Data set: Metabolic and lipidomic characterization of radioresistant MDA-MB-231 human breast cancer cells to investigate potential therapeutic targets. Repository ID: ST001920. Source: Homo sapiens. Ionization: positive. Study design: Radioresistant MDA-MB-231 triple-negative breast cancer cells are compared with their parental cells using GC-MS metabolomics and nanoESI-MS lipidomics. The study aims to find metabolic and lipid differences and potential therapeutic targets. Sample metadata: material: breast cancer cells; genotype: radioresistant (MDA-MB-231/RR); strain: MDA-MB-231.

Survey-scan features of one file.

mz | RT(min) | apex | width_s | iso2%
803.3 | 1.65 | 9.8e4 | 1 | -
801.8 | 1.65 | 6.4e4 | 2 | -
789.2 | 1.65 | 4.4e4 | 2 | -
760.5 | 1.66 | 1.1e5 | 6 | -
507.6 | 1.66 | 4.9e4 | 5 | -
578.5 | 1.66 | 4.3e4 | 12 | -
585.0 | 1.66 | 5.9e4 | 8 | -
593.0 | 1.66 | 4.4e4 | 6 | -
788.2 | 1.67 | 6.4e4 | 2 | -
1010.7 | 1.67 | 8.8e4 | 4 | -
819.9 | 1.67 | 5.8e4 | 12 | -
1009.3 | 1.67 | 4.4e4 | 3 | -
585.0 | 1.67 | 4.8e4 | 7 | -
720.3 | 1.67 | 4.5e4 | 3 | -
732.5 | 1.68 | 6.4e4 | 9 | -
1011.7 | 1.68 | 1.3e5 | 2 | -
803.0 | 1.68 | 1.3e5 | 3 | -
818.3 | 1.69 | 5.5e4 | 4 | -
507.6 | 1.69 | 5.7e4 | 3 | -
803.9 | 1.69 | 7.3e4 | 3 | -
506.6 | 1.70 | 1.3e5 | 9 | -
788.3 | 1.70 | 6.4e4 | 2 | -
761.5 | 1.70 | 5.6e4 | 5 | -
801.1 | 1.71 | 9.0e4 | 4 | -
802.6 | 1.71 | 1.1e5 | 4 | -
761.6 | 1.71 | 6.1e4 | 9 | -
611.2 | 1.71 | 4.7e4 | 2 | -
578.7 | 1.71 | 4.2e4 | 1 | -
1011.4 | 1.71 | 1.5e5 | 10 | -
804.8 | 1.72 | 5.2e4 | 14 | -
1011.3 | 1.72 | 1.6e5 | 5 | -
787.4 | 1.72 | 1.1e5 | 10 | -
820.2 | 1.72 | 4.4e4 | 4 | -
608.8 | 1.72 | 5.0e4 | 8 | -
720.3 | 1.72 | 5.3e4 | 2 | -
800.0 | 1.72 | 4.5e4 | 3 | -
594.9 | 1.73 | 5.2e4 | 11 | -
1010.8 | 1.74 | 1.0e5 | 1 | -
788.1 | 1.74 | 7.3e4 | 8 | -
563.2 | 1.74 | 4.3e4 | 10 | -
786.7 | 1.74 | 1.2e5 | 6 | -
1012.1 | 1.74 | 1.1e5 | 7 | -
819.4 | 1.74 | 6.2e4 | 2 | -
506.6 | 1.74 | 1.0e5 | 1 | -
732.5 | 1.74 | 6.0e4 | 10 | -
801.6 | 1.74 | 6.2e4 | 5 | -
786.9 | 1.75 | 1.3e5 | 9 | -
1012.5 | 1.75 | 1.0e5 | 5 | -
787.4 | 1.75 | 1.0e5 | 3 | -
803.5 | 1.75 | 9.8e4 | 3 | -
1009.3 | 1.75 | 5.4e4 | 6 | -
720.4 | 1.75 | 4.4e4 | 7 | -
578.6 | 1.76 | 4.6e4 | 6 | -
760.6 | 1.76 | 1.1e5 | 2 | -
801.4 | 1.76 | 6.9e4 | 1 | -
611.0 | 1.76 | 5.4e4 | 13 | -
585.4 | 1.76 | 4.2e4 | 2 | -
800.0 | 1.77 | 5.2e4 | 3 | -
820.0 | 1.77 | 5.1e4 | 8 | -
802.6 | 1.77 | 1.0e5 | 3 | -
610.6 | 1.77 | 4.2e4 | 4 | -
803.9 | 1.77 | 6.9e4 | 3 | -
804.1 | 1.78 | 7.7e4 | 12 | -
761.2 | 1.78 | 5.8e4 | 4 | -
594.3 | 1.78 | 4.3e4 | 13 | -
788.9 | 1.78 | 5.9e4 | 8 | -
611.1 | 1.78 | 4.8e4 | 6 | -
563.2 | 1.78 | 4.3e4 | 6 | -
804.1 | 1.78 | 7.2e4 | 5 | -
585.1 | 1.78 | 5.8e4 | 8 | -
789.3 | 1.79 | 4.6e4 | 5 | -
786.8 | 1.79 | 1.3e5 | 6 | -
800.9 | 1.79 | 1.0e5 | 10 | -
760.8 | 1.79 | 8.4e4 | 1 | -
1010.4 | 1.79 | 5.8e4 | 7 | -
804.8 | 1.80 | 4.2e4 | 4 | -
758.3 | 1.80 | 4.2e4 | 10 | -
759.9 | 1.80 | 5.5e4 | 1 | -
1009.3 | 1.80 | 4.3e4 | 9 | -
1011.2 | 1.80 | 1.5e5 | 11 | -
803.4 | 1.80 | 9.4e4 | 1 | -
819.4 | 1.81 | 6.5e4 | 4 | -
720.4 | 1.81 | 5.4e4 | 4 | -
1013.6 | 1.81 | 5.4e4 | 1 | -
578.6 | 1.81 | 4.4e4 | 1 | -
1010.0 | 1.81 | 4.3e4 | 4 | -
732.6 | 1.82 | 4.5e4 | 1 | -
803.4 | 1.82 | 1.1e5 | 6 | -
801.4 | 1.82 | 9.2e4 | 13 | -
803.7 | 1.82 | 7.8e4 | 6 | -
784.7 | 1.82 | 4.2e4 | 8 | -
1012.3 | 1.82 | 1.1e5 | 11 | -
818.9 | 1.82 | 7.2e4 | 13 | -
760.1 | 1.83 | 6.8e4 | 2 | -
761.5 | 1.83 | 6.1e4 | 11 | -
788.5 | 1.83 | 7.7e4 | 12 | -
507.6 | 1.83 | 5.5e4 | 8 | -
819.1 | 1.83 | 8.1e4 | 20 | -
585.1 | 1.83 | 5.3e4 | 6 | -
592.7 | 1.83 | 4.8e4 | 7 | -
610.5 | 1.83 | 4.4e4 | 2 | -
1012.0 | 1.83 | 1.1e5 | 4 | -
788.2 | 1.84 | 7.6e4 | 2 | -
1009.4 | 1.84 | 4.8e4 | 4 | -
732.9 | 1.84 | 4.4e4 | 1 | -
758.7 | 1.85 | 4.6e4 | 8 | -
800.7 | 1.85 | 9.1e4 | 2 | -
785.9 | 1.85 | 4.9e4 | 3 | -
578.5 | 1.86 | 4.6e4 | 2 | -
801.6 | 1.86 | 5.9e4 | 2 | -
732.5 | 1.86 | 4.9e4 | 3 | -
786.1 | 1.86 | 4.9e4 | 0 | -
507.6 | 1.86 | 4.9e4 | 6 | -
786.6 | 1.86 | 1.1e5 | 4 | -
800.1 | 1.86 | 5.6e4 | 3 | -
532.2 | 1.86 | 4.2e4 | 7 | -
818.6 | 1.86 | 5.1e4 | 2 | -
594.9 | 1.86 | 5.1e4 | 7 | -
1010.1 | 1.86 | 4.3e4 | 2 | -
804.2 | 1.87 | 6.3e4 | 5 | -
759.8 | 1.87 | 4.3e4 | 3 | -
506.6 | 1.87 | 1.2e5 | 1 | -
720.4 | 1.87 | 4.9e4 | 3 | -
585.4 | 1.87 | 4.3e4 | 1 | -
593.0 | 1.87 | 4.9e4 | 7 | -
507.7 | 1.88 | 5.1e4 | 1 | -
1010.7 | 1.88 | 7.2e4 | 2 | -
800.3 | 1.88 | 6.3e4 | 4 | -
760.7 | 1.89 | 9.3e4 | 1 | -
720.4 | 1.89 | 4.5e4 | 3 | -
787.0 | 1.89 | 1.4e5 | 12 | -
801.1 | 1.90 | 9.7e4 | 7 | -
732.5 | 1.90 | 5.3e4 | 3 | -
786.2 | 1.90 | 6.2e4 | 4 | -
820.1 | 1.90 | 5.0e4 | 7 | -
585.3 | 1.90 | 6.8e4 | 2 | -
1013.2 | 1.90 | 6.7e4 | 15 | -
800.6 | 1.90 | 7.5e4 | 1 | -
818.6 | 1.90 | 6.5e4 | 2 | -
787.8 | 1.91 | 6.9e4 | 1 | -
758.6 | 1.91 | 4.8e4 | 7 | -
1013.3 | 1.91 | 7.2e4 | 11 | -
506.6 | 1.91 | 1.4e5 | 6 | -
800.7 | 1.91 | 7.0e4 | 1 | -
789.2 | 1.92 | 5.2e4 | 9 | -
804.0 | 1.93 | 7.8e4 | 4 | -
804.5 | 1.93 | 6.6e4 | 7 | -
800.6 | 1.93 | 7.9e4 | 2 | -
1010.6 | 1.93 | 8.8e4 | 3 | -
788.7 | 1.93 | 5.8e4 | 8 | -
611.0 | 1.94 | 5.2e4 | 10 | -
720.3 | 1.94 | 4.5e4 | 4 | -
760.1 | 1.94 | 6.0e4 | 1 | -
595.0 | 1.94 | 5.7e4 | 5 | -
787.0 | 1.95 | 1.1e5 | 2 | -
1010.7 | 1.95 | 8.7e4 | 2 | -
786.1 | 1.96 | 5.7e4 | 1 | -
787.4 | 1.97 | 1.2e5 | 9 | -
760.7 | 1.97 | 9.8e4 | 4 | -
760.2 | 1.99 | 7.0e4 | 1 | -
